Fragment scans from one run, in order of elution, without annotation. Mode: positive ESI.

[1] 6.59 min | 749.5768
184.0716 11
185.0763 4
279.2669 3
364.2614 46
365.2642 35
385.2742 78
386.2773 100
508.2824 4
509.2845 8
607.5125 4
608.5110 47
731.5212 8

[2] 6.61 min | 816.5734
184.0734 10
631.5656 66
675.5375 8
758.5695 39
816.5825 100

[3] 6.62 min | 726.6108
252.2680 9
264.2685 58
282.2787 6
300.2888 5
534.5224 17
546.5247 100
548.5388 20
564.5331 40
585.5164 4

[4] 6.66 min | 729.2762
184.0731 14
264.2650 36
265.2699 17
266.2704 3
283.2855 5
284.2878 3
531.5571 7
546.4597 6
548.5421 38
549.5261 32
549.5593 7
566.5385 5
566.5504 8
567.5383 8
567.5652 24
710.5912 40
710.6217 10
711.5975 100

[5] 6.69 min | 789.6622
184.0731 20
603.5319 8
604.5371 66
605.5508 5
731.6039 100

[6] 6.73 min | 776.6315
184.0726 5
339.2907 6
340.2930 5
385.2737 54
386.2773 100
387.2802 70
390.2751 39
391.2798 51
392.2827 27
509.2845 7
510.2885 7
591.5396 13
633.5233 5
634.5258 8
635.5312 70
718.5735 19
758.5369 9
774.0760 5

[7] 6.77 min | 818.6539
184.0727 21
633.5695 4
677.5433 12
760.5839 100

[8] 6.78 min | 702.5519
311.2574 43
312.2629 62
313.2686 57
314.2783 48
315.2802 24
337.2747 13
338.2751 22
339.2830 19
340.2966 11
365.2665 9
388.2629 17
389.2624 17
390.2744 34
391.2784 38
392.2849 18
560.5143 11
561.5145 100
684.5232 16

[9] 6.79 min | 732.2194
124.9986 4
184.0725 100
185.0771 5
264.2651 4
265.2674 5
550.5444 4
551.5515 7
590.5267 5
591.5280 3
713.5996 23
713.6389 4
714.6010 9

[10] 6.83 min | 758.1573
184.0736 100
185.0752 6
726.5369 4
733.6257 5
739.6108 5
740.5897 4
740.6331 3
755.6036 9

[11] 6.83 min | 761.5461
86.0983 4
125.0005 10
184.0734 100
184.8566 4
184.9626 6
185.0757 35
496.3405 4
497.3445 5
759.1630 20

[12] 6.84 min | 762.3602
125.0009 5
184.0735 100
185.0764 40
186.0780 15
760.1592 7

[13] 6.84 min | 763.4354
124.9998 3
184.0739 100
185.0767 43
186.0782 28
187.0807 4
761.1526 3

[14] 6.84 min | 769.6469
184.0737 16
627.5414 7
628.5396 100
760.5856 38
761.5894 39

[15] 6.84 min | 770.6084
184.0735 13
262.2538 6
560.5393 2
572.5377 15
590.5494 19
608.5594 2
627.5328 2
628.5392 4
629.5416 26
752.6045 49
760.5836 3
761.5872 6
762.5912 4
763.6017 2
770.6030 100

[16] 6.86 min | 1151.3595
184.0715 5
723.4825 6
760.5862 95
761.5954 5
782.5685 100
783.5734 4
1151.3519 45

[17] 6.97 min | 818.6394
184.0729 9
633.5809 100
677.5493 37
760.5837 76

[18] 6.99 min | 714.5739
278.2834 3
325.2735 52
339.2896 100
376.2627 54
390.2770 28
448.2799 3
462.2970 8
573.5229 53
696.5389 5

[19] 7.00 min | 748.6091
184.0735 99
285.2424 3
313.2750 82
551.5057 100
569.5139 34
605.5431 30
606.5463 17
607.5471 73
731.6205 14

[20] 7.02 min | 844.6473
659.5984 100
786.6025 23

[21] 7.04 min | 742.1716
184.0740 4
264.2633 5
264.2786 8
421.2736 4
544.5333 36
562.5594 63
580.5594 9
601.5182 55
603.5306 16
603.5569 7
627.5400 45
724.6034 100
724.6431 10
724.6539 5

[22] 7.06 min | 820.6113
184.0730 8
633.5839 4
634.5790 5
634.6110 1
635.5853 32
679.5641 38
761.6028 1
762.5894 15
820.6019 100

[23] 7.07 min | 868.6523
184.0724 8
683.5957 58
810.5977 100

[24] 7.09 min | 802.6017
388.2603 6
390.2764 45
413.3043 100
415.3204 13
536.3107 8
603.5301 4
640.6209 6
661.5532 44
744.5718 6
784.5678 4

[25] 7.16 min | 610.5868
59.0627 14
252.2681 2
264.2692 8
282.2777 1
311.2553 1
312.2609 1
337.2751 1
338.2781 2
339.2816 1
534.5177 3
534.5394 1
552.5333 1
562.5557 2
574.5563 7
575.5021 4
592.5674 20
593.5004 1
610.5877 100

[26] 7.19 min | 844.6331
659.5964 100
786.5974 14

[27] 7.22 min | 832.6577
184.0742 12
774.6013 100
832.6625 41

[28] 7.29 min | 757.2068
252.2715 3
264.2675 45
265.2745 7
282.2791 4
558.5581 13
559.5646 6
576.5717 52
577.5673 22
594.5828 12
595.5757 4
738.6240 100
739.6245 60

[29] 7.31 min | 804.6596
184.0729 11
388.2596 11
415.3166 5
417.3351 27
663.5686 14
746.6026 100

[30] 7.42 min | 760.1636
184.0722 100
266.2715 3
579.5917 4
741.6264 11
742.6268 3

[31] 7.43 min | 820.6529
184.0732 17
622.5739 4
634.5880 4
635.5836 21
640.6044 5
679.5682 13
762.5963 100
802.6610 14

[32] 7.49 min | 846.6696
184.0736 10
661.6129 100
788.6175 99

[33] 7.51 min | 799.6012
184.0726 77
262.2527 8
263.2554 6
444.2867 4
600.5679 5
601.5753 22
602.5865 8
618.5821 8
619.5840 31
637.6003 3
658.5762 10
751.5198 6
764.6376 28
781.6382 100
782.6541 24
788.6208 30

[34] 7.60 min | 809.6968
262.2530 7
263.2563 4
264.2686 8
265.2719 5
611.5955 12
628.5983 7
629.6066 39
647.6176 6
791.6591 100

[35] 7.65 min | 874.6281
687.6332 9
688.6330 15
689.6375 100
816.6507 16

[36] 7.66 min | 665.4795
328.0789 3
384.1472 4
385.1450 4
439.2035 4
440.2049 11
441.2109 9
495.2672 8
496.2664 36
497.2713 56
552.3336 29
553.3317 70
608.3939 22
609.3969 100
647.6167 5

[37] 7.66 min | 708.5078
439.2089 3
495.2672 11
551.3279 14
607.3932 26
663.4534 51
708.5092 100

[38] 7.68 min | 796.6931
264.2679 19
598.5922 13
616.6021 41
634.6139 7
655.5668 6
778.6564 100

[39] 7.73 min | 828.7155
264.2675 6
265.2714 5
618.6103 3
628.6033 3
629.6052 7
630.6057 25
646.6104 3
647.6149 9
648.6219 44
649.6293 3
666.6360 48
768.5172 10
810.6721 100
811.6822 5

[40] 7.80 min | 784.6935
264.2678 30
265.2722 8
586.5887 13
602.5873 4
603.5886 10
604.5978 77
606.6143 4
622.6108 39
643.5956 5
766.6544 100

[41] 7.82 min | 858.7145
59.0604 4
184.0683 6
673.6219 67
782.6346 14
858.7037 100

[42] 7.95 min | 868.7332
59.0633 3
264.2687 3
612.6069 3
630.6163 12
648.6299 2
792.6720 27
810.6796 8
865.9617 1
868.7345 100

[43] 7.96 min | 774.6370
184.0732 13
633.5819 46
774.6277 100

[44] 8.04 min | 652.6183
252.2700 4
264.2661 19
282.2777 3
355.2801 12
379.2811 14
381.2966 10
407.3141 8
547.4747 7
575.5058 11
604.5978 3
604.6232 4
616.6013 19
633.6284 4
634.6146 100
635.5449 4

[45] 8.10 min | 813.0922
284.2949 6
614.6221 4
632.6346 76
650.6445 100
651.6496 5
794.6792 6

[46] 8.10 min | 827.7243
184.0727 100
685.6136 6
686.6161 71
792.6658 6
809.6839 15
810.6774 6
825.0584 3

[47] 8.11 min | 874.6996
184.0732 8
689.6434 44
816.6493 100

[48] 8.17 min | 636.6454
264.2683 35
282.2792 5
600.6041 9
618.6172 100

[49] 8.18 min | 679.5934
59.0633 11
379.2800 14
380.2864 16
381.3001 50
382.3010 44
407.3152 54
408.3174 65
410.3383 4
573.4880 9
574.4903 100
602.5029 7
602.5346 12
644.5247 7
661.6181 5
661.6423 5
662.4465 9
662.5410 19
663.4572 6

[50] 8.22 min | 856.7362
264.2698 2
339.2913 3
395.3500 3
618.6226 3
657.6352 2
658.6390 8
659.5964 8
675.6522 3
676.6518 11
677.6129 3
694.6666 2
780.6688 8
798.6963 3
838.7043 42
856.7277 100

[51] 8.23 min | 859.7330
184.0728 10
630.6278 2
639.6593 2
674.6212 4
680.6484 5
680.6832 2
716.6664 2
801.6856 59
824.6863 2
842.7095 10
859.7272 100

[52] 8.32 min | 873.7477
184.0731 7
630.6227 1
635.6532 1
687.6337 4
688.6292 35
797.6908 6
810.6837 5
815.6945 32
828.6873 2
838.6969 2
838.7234 1
850.6722 1
856.7240 2
873.7400 100

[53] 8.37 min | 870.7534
59.0630 3
184.0728 2
264.2686 4
614.6235 4
632.6333 16
650.6402 3
794.6868 36
812.6974 11
867.9691 2
870.7460 100

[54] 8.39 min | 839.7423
264.2679 9
265.2711 5
641.6379 12
656.6252 3
658.6500 6
659.6529 37
677.6676 5
780.6093 12
821.7064 100

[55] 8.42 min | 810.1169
184.0724 36
264.2586 35
265.2637 21
390.2888 32
392.2939 100
419.3404 13
419.3611 37
421.3600 71
421.3699 13
626.5953 86
630.6140 74
633.6524 50
669.6169 85
791.6711 19
792.6304 9
792.6611 28
794.6871 93
795.6871 19

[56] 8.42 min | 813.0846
252.2682 4
264.2680 32
282.2788 5
602.6228 4
614.6224 24
616.6385 4
632.6326 68
650.6448 10
794.6850 100
795.6880 8

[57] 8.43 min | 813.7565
184.0730 5
264.2684 13
265.2719 9
614.6223 3
615.6260 17
617.6409 3
632.6339 11
633.6362 48
651.6476 9
795.6882 100

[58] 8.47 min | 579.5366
301.1411 100
579.5350 86

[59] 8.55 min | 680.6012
263.2360 6
381.2988 7
383.3162 71
407.3159 100
409.3316 8
495.2654 7
551.3304 9
575.5030 100
607.3899 12
663.4501 49

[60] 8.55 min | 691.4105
270.2220 5
301.1313 8
301.1465 28
369.3416 8
370.3452 5
413.2618 100
576.4975 15
576.5213 6
674.4937 6
674.5834 4

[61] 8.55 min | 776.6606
184.0733 100
385.2718 24
603.5438 7
635.5416 9
635.6359 5

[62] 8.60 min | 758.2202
184.0695 3
221.0823 2
221.0954 2
267.0092 1
281.0480 11
326.9644 2
341.0131 2
341.0235 3
355.0674 3
364.2580 1
415.0270 2
420.3153 1
429.0679 1
429.0894 7
503.1083 11
617.5969 3
755.7795 2
758.2210 100

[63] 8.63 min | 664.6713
252.2682 4
264.2688 25
282.2778 4
495.2706 7
496.2731 12
552.3291 10
608.3915 20
628.6384 12
646.6466 100
647.5436 6

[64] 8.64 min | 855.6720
184.0721 10
683.5992 4
713.6410 2
714.6449 35
796.5811 3
807.5905 8
837.7011 2
844.6759 69
845.6695 2
855.6707 100

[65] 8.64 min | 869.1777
146.9806 8
184.0724 55
663.6290 6
683.5880 14
683.6182 15
684.5927 19
685.5699 7
685.6021 23
807.5809 15
808.5945 22
809.5974 50
833.5931 8
844.6789 63
844.7158 13
845.6797 66
866.6614 100
867.6689 86
869.1730 47

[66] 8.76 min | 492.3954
102.1275 100
149.0256 10
293.1764 8
321.2163 15
391.2905 9
441.8132 9
457.2714 7
475.2868 10
492.3982 65

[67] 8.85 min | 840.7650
264.2682 15
642.6526 12
660.6648 42
678.6723 7
822.7189 100

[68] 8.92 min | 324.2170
86.0926 2
149.0240 77
205.0818 33
205.0940 5
279.1582 55
324.2165 100

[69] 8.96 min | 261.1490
98.9758 100
98.9858 23
99.9765 47
141.0078 9
158.9946 50
201.0260 33
201.0670 84
226.1111 35

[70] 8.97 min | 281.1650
121.0285 3
122.0303 4
149.0233 58
150.0263 86
151.0283 100
205.0887 7
206.0882 10
207.0909 20
281.1636 28

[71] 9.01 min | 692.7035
59.0624 8
301.1411 5
302.1434 5
413.2633 10
413.3049 2
414.2728 15
577.5185 32
634.6577 1
647.4597 1
675.4872 1
692.7006 100

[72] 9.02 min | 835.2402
184.0713 6
221.0893 1
281.0573 4
283.0490 7
295.1051 2
355.0649 7
356.0611 5
356.0810 3
357.0618 3
358.0686 6
430.0826 2
432.1134 2
504.3340 2
537.4426 3
693.6810 2
776.5853 15
833.6678 2
835.2299 100

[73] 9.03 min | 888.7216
339.2896 8
340.2937 6
426.4014 10
571.4688 11
573.4885 16
575.5108 10
597.4826 7
599.4937 10
599.5211 6
601.5204 9
689.6452 17
691.6534 33
703.6602 6
709.6612 9
830.6849 13
853.7324 100
871.7210 7
881.6819 11

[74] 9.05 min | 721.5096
59.0628 4
88.1122 1
184.0647 1
184.0822 1
339.2782 1
421.3766 3
422.3774 3
423.3881 1
580.5331 3
580.5614 1
606.5458 11
606.5787 3
634.6315 2
686.5837 1
686.6160 13
704.6020 6
704.6487 3
721.5082 100

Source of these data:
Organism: Mus musculus
Study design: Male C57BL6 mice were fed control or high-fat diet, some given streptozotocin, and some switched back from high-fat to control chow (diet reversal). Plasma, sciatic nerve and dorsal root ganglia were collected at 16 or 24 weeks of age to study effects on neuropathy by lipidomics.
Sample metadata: material: sciatic nerve; treatment: high-fat diet plus streptozotocin; strain: C57BL/6; time: 16 weeks of age
Dataset: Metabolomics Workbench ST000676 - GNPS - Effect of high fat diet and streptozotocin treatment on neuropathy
